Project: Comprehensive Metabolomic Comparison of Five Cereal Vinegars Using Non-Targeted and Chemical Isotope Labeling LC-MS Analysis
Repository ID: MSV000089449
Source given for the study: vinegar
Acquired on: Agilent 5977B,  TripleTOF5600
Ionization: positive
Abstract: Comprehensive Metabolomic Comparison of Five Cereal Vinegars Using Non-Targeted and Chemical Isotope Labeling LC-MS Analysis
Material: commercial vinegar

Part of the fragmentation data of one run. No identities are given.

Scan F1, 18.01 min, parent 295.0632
227.015 ... 46.1
226.004 ... 23.0
218.088 ... 22.6
217.865 ... 30.1
207.822 ... 51.5
207.039 ... 14.7
207.019 ... 51.4
190.994 ... 28.2
189.031 ... 28.1
170.112 ... 20.0
151.114 ... 56.4
150.071 ... 100.0
143.857 ... 18.4
135.040 ... 44.5
133.103 ... 17.7
129.068 ... 23.2
107.047 ... 29.0
105.072 ... 31.4
84.960 ... 56.4
81.069 ... 36.7
67.059 ... 16.7
56.965 ... 19.3

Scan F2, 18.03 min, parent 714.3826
714.390 ... 54.0
697.366 ... 50.5
697.334 ... 12.4
697.308 ... 13.9
696.381 ... 9.3
583.295 ... 14.2
490.276 ... 2.6
486.240 ... 25.9
458.245 ... 12.6
458.221 ... 7.5
441.205 ... 28.3
372.192 ... 11.3
343.200 ... 8.7
309.137 ... 2.1
298.165 ... 2.0
262.118 ... 14.2
229.154 ... 100.0
217.104 ... 1.7
120.081 ... 6.4
120.072 ... 3.9
70.063 ... 3.9

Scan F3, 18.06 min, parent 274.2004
256.150 ... 2.5
232.888 ... 2.4
201.046 ... 100.0
183.031 ... 4.3
173.044 ... 4.2
171.029 ... 3.1
158.887 ... 3.0
155.945 ... 4.0
154.077 ... 2.0
128.060 ... 5.4
107.085 ... 2.5
84.961 ... 2.2
77.041 ... 3.9
55.938 ... 2.4
51.026 ... 2.3

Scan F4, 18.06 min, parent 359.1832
342.094 ... 49.5
341.180 ... 57.4
341.165 ... 100.0
172.103 ... 8.8
120.084 ... 34.0

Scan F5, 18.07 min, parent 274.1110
201.044 ... 100.0
183.036 ... 25.8
173.051 ... 10.9
173.045 ... 1.8
173.002 ... 5.3
171.038 ... 7.0
158.887 ... 6.9
154.076 ... 3.3
152.064 ... 3.3
141.066 ... 1.6
135.080 ... 3.1
133.027 ... 4.6
96.929 ... 2.6
77.038 ... 10.6
58.998 ... 3.1

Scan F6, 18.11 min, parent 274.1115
201.044 ... 100.0
173.060 ... 4.6
173.050 ... 12.2
171.044 ... 4.4
171.036 ... 1.5
153.086 ... 12.5
133.019 ... 4.0
95.001 ... 5.5
84.959 ... 4.2
77.040 ... 13.0
55.939 ... 4.2
51.027 ... 3.2

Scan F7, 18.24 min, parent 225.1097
210.104 ... 4.1
209.031 ... 100.0
207.037 ... 4.1
192.998 ... 96.6
191.013 ... 3.0
190.996 ... 13.8
181.069 ... 2.9
177.980 ... 2.9
177.965 ... 3.8
166.988 ... 8.3
164.969 ... 11.9
162.952 ... 6.4
147.040 ... 2.6
138.958 ... 3.8
135.012 ... 8.3
133.018 ... 4.1
121.003 ... 4.7
116.993 ... 3.9
105.036 ... 4.0
77.041 ... 7.5
75.029 ... 8.0
73.047 ... 4.6

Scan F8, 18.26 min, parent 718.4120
718.403 ... 34.4
616.399 ... 31.8
606.388 ... 68.4
606.356 ... 100.0
606.332 ... 26.3
483.244 ... 37.6
446.263 ... 54.2
173.136 ... 16.9
70.072 ... 3.6

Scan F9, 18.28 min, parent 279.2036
201.047 ... 14.6
183.033 ... 1.1
173.050 ... 2.7
171.034 ... 1.5
149.023 ... 100.0
121.029 ... 8.8
93.034 ... 3.4
77.042 ... 1.5
65.041 ... 4.4
57.073 ... 2.0

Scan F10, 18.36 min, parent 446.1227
430.086 ... 5.6
428.123 ... 11.2
386.810 ... 21.3
342.022 ... 100.0
341.009 ... 35.0
324.989 ... 9.7
277.220 ... 13.5
214.915 ... 11.9
207.034 ... 3.9
73.046 ... 17.3

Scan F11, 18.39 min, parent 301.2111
285.059 ... 48.5
285.045 ... 24.3
269.017 ... 58.9
160.130 ... 100.0
127.010 ... 24.3
86.098 ... 73.0
75.048 ... 6.2
72.083 ... 99.4

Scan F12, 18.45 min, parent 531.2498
531.256 ... 100.0
411.197 ... 16.0
369.220 ... 3.8
369.195 ... 58.7
333.173 ... 88.2
211.067 ... 37.3

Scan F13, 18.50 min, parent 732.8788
716.409 ... 47.9
714.857 ... 13.7
660.299 ... 13.1
563.300 ... 81.9
559.283 ... 30.2
559.250 ... 42.3
542.247 ... 23.8
472.276 ... 100.0
454.260 ... 76.3
435.227 ... 96.0
417.213 ... 15.7
371.230 ... 24.6
346.186 ... 19.0
300.203 ... 13.3
298.115 ... 8.8
267.138 ... 18.8
245.124 ... 36.0
201.124 ... 41.7
173.132 ... 28.6
166.089 ... 23.1
130.068 ... 11.7
120.077 ... 16.8

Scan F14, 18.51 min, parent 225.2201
209.028 ... 100.0
192.998 ... 76.2
191.998 ... 3.3
191.003 ... 9.5
190.982 ... 4.4
183.093 ... 3.3
180.996 ... 2.2
177.970 ... 7.7
166.991 ... 3.1
166.979 ... 7.6
166.063 ... 6.2
164.965 ... 16.5
162.957 ... 5.1
162.947 ... 3.1
135.007 ... 9.5
133.008 ... 5.2
117.015 ... 5.4
105.035 ... 4.6
101.949 ... 4.1
83.941 ... 2.2
73.047 ... 5.6
70.961 ... 2.7

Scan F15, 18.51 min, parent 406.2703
291.083 ... 37.6
281.052 ... 22.1
263.077 ... 100.0
261.044 ... 3.6
247.079 ... 15.6
235.085 ... 13.5
233.083 ... 3.4
223.068 ... 3.3
207.030 ... 9.5
206.088 ... 49.0
205.086 ... 22.1
205.066 ... 9.5
190.072 ... 6.1
185.156 ... 15.0
180.079 ... 11.8
120.076 ... 37.4
86.101 ... 2.0
86.094 ... 6.1
71.091 ... 3.7
55.058 ... 6.5

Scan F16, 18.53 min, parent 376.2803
334.828 ... 2.3
331.237 ... 3.1
285.178 ... 5.1
270.020 ... 2.8
186.110 ... 17.7
183.099 ... 6.0
183.091 ... 1.7
160.993 ... 1.6
158.118 ... 99.4
156.086 ... 2.1
146.118 ... 100.0
102.054 ... 3.1
86.097 ... 18.0
81.034 ... 1.7
72.083 ... 39.8
69.071 ... 5.0
55.060 ... 5.3

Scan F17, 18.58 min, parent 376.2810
360.074 ... 11.0
358.160 ... 25.6
358.143 ... 11.0
331.226 ... 41.0
196.135 ... 12.2
183.093 ... 19.9
160.128 ... 55.4
158.115 ... 100.0
155.042 ... 10.9
146.119 ... 97.7
144.102 ... 10.8
86.096 ... 24.8
75.049 ... 2.5
72.084 ... 40.5
55.057 ... 10.8

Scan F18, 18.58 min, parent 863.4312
863.438 ... 21.5
845.436 ... 4.6
845.415 ... 15.6
635.306 ... 38.0
635.280 ... 100.0
617.268 ... 16.4
607.283 ... 6.1
589.274 ... 7.7
534.216 ... 5.8
506.236 ... 13.9
387.174 ... 27.1
387.152 ... 4.4
359.171 ... 15.6
320.159 ... 5.1
316.148 ... 7.7
316.130 ... 5.1
288.133 ... 7.6
259.119 ... 4.1
249.127 ... 5.1
231.112 ... 8.5
229.156 ... 7.7
229.143 ... 9.0

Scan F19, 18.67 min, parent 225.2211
209.026 ... 100.0
208.037 ... 9.4
192.996 ... 82.4
191.996 ... 3.9
191.015 ... 2.6
189.021 ... 9.9
166.977 ... 8.0
166.063 ... 2.4
164.967 ... 20.3
162.946 ... 4.7
159.024 ... 4.7
154.077 ... 2.3
140.050 ... 7.7
138.963 ... 8.7
133.007 ... 2.1
125.068 ... 3.2
124.067 ... 3.1
120.995 ... 7.1
105.037 ... 3.9
84.957 ... 4.0
77.037 ... 6.3
55.956 ... 4.9

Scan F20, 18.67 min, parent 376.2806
331.231 ... 4.1
285.166 ... 6.1
272.007 ... 1.5
271.000 ... 1.5
270.002 ... 3.0
249.833 ... 2.8
186.923 ... 4.3
172.094 ... 8.0
160.133 ... 100.0
144.102 ... 41.2
86.098 ... 42.7
72.082 ... 17.2
69.071 ... 1.3
55.056 ... 6.5

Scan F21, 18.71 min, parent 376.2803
331.239 ... 2.4
331.214 ... 9.5
285.200 ... 3.3
270.975 ... 3.2
172.100 ... 6.8
160.132 ... 100.0
144.100 ... 47.6
86.098 ... 37.9
72.082 ... 18.8
69.073 ... 3.3
55.059 ... 1.9

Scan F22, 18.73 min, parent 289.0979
247.900 ... 28.2
243.068 ... 27.9
201.881 ... 100.0
201.073 ... 26.2
175.066 ... 39.5
164.981 ... 15.3
162.901 ... 30.4
157.898 ... 7.5
157.053 ... 22.4
156.894 ... 22.4
132.904 ... 20.6
127.888 ... 55.3
113.028 ... 31.7
84.964 ... 45.6
75.026 ... 5.2
57.073 ... 18.0
56.967 ... 32.0

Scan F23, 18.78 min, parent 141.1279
113.962 ... 9.9
100.933 ... 32.5
97.968 ... 11.4
95.063 ... 4.5
84.958 ... 8.5
84.945 ... 4.3
83.927 ... 16.9
83.088 ... 6.3
77.038 ... 8.1
72.938 ... 54.3
71.951 ... 7.8
71.933 ... 8.8
68.936 ... 5.8
67.936 ... 100.0
59.932 ... 3.6
57.936 ... 5.3
57.042 ... 5.2
56.968 ... 19.2
56.944 ... 48.8
55.939 ... 23.3
55.056 ... 5.1
51.944 ... 17.5

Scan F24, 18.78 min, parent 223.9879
208.032 ... 100.0
207.035 ... 13.2
192.002 ... 83.9
190.999 ... 11.6
190.022 ... 6.9
189.985 ... 3.3
180.982 ... 3.8
176.983 ... 8.5
165.981 ... 6.4
164.987 ... 4.1
163.970 ... 4.1
161.954 ... 6.1
160.954 ... 5.1
137.968 ... 4.2
134.016 ... 9.0
133.016 ... 4.8
119.998 ... 3.7
116.004 ... 5.8
96.938 ... 4.5
84.937 ... 3.3
75.029 ... 3.6
73.050 ... 6.6

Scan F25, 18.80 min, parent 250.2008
208.917 ... 26.7
208.906 ... 20.0
188.904 ... 69.1
177.908 ... 12.3
167.918 ... 23.9
162.900 ... 23.6
150.910 ... 5.7
149.906 ... 39.6
149.897 ... 5.6
146.060 ... 11.2
144.915 ... 100.0
134.905 ... 26.8
134.878 ... 5.4
132.901 ... 67.6
118.917 ... 30.2
118.067 ... 15.0
100.926 ... 9.3
81.069 ... 16.6
72.938 ... 21.7
57.034 ... 31.4
56.970 ... 7.0
55.937 ... 13.8

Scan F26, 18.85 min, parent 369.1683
369.164 ... 100.0
239.016 ... 3.5
238.993 ... 19.2
216.893 ... 3.3
211.000 ... 9.0
207.069 ... 1.6
196.088 ... 14.3
194.080 ... 6.3
149.029 ... 6.9
149.013 ... 1.4

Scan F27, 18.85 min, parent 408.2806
408.279 ... 100.0
235.068 ... 3.2
149.026 ... 18.9
84.964 ... 1.9

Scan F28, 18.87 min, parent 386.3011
341.092 ... 80.2
327.084 ... 4.1
273.221 ... 16.8
251.043 ... 5.4
229.044 ... 18.8
227.178 ... 26.4
227.168 ... 16.2
215.019 ... 9.9
214.917 ... 10.8
199.182 ... 85.2
172.866 ... 13.4
168.086 ... 5.9
167.070 ... 4.4
165.075 ... 4.3
165.070 ... 6.5
163.052 ... 4.3
160.138 ... 5.7
160.130 ... 28.6
152.066 ... 7.0
152.056 ... 10.4
86.098 ... 100.0
74.096 ... 3.9

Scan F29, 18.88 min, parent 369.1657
327.840 ... 29.5
256.992 ... 13.1
160.997 ... 10.3
151.012 ... 100.0
139.016 ... 19.2

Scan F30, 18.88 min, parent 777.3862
777.375 ... 12.0
694.836 ... 34.1
644.322 ... 32.8
587.265 ... 83.5
573.322 ... 10.3
516.273 ... 39.2
516.249 ... 68.5
470.271 ... 18.7
446.206 ... 9.1
445.226 ... 54.5
445.213 ... 100.0
417.228 ... 17.6
417.212 ... 17.6
358.191 ... 32.6
245.126 ... 40.5
237.123 ... 56.4
217.134 ... 25.4
167.068 ... 5.6
166.085 ... 55.5
143.122 ... 10.3
